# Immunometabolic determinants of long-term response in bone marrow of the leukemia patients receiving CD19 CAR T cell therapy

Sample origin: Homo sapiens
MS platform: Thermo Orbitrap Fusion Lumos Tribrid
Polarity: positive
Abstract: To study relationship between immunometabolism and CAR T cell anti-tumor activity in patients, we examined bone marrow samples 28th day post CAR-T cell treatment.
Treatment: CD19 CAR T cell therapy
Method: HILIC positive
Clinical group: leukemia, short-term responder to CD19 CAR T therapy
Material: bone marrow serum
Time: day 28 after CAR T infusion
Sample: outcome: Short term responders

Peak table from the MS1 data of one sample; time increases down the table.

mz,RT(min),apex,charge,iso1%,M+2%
88.0757,8.81,2.4e5,-,-,-
271.0165,8.81,1.9e5,-,-,-
294.1008,8.82,9.8e5,-,-,-
147.0029,8.82,6.4e5,-,-,-
402.9601,8.82,2.4e5,-,-,-
197.9808,8.82,2.1e5,-,-,-
144.9822,8.83,2.4e5,-,-,-
125.1073,8.84,8.7e5,-,-,-
118.0862,8.84,6.8e5,-,-,-
296.2421,8.84,4.4e5,-,-,-
236.9983,8.84,4.2e5,-,-,-
159.1492,8.84,4.2e5,-,-,-
140.0019,8.85,1.7e6,-,-,-
104.9923,8.85,1.2e6,-,-,-
122.0812,8.85,4.7e5,-,-,-
125.0709,8.85,3.2e5,-,-,-
142.9481,8.85,3.0e5,-,-,-
120.0808,8.85,1.8e5,-,-,-
283.0417,8.86,3.6e5,-,-,-
109.0759,8.86,2.6e5,-,-,-
305.0238,8.86,1.6e5,-,-,-
239.0139,8.87,8.3e5,1,10,-
124.0869,8.88,1.6e6,1,7,-
290.1349,8.88,2.6e5,-,-,-
248.1129,8.89,1.5e6,-,-,-
286.0333,8.89,1.4e6,1,10,38
125.0709,8.89,7.2e5,-,-,-
306.1549,8.89,6.2e5,-,-,-
97.0760,8.89,4.7e5,-,-,-
153.0659,8.89,4.0e5,-,-,-
96.0681,8.89,3.7e5,-,-,-
282.2264,8.89,3.5e5,-,-,-
180.0867,8.89,3.1e5,-,-,-
255.0646,8.89,2.5e5,-,-,-
312.1164,8.89,1.9e5,-,-,-
189.0690,8.89,1.7e5,-,-,-
222.0796,8.90,1.3e6,-,-,-
109.0760,8.90,3.7e5,-,-,-
126.1025,8.90,3.0e5,-,-,-
171.0892,8.90,3.0e5,-,-,-
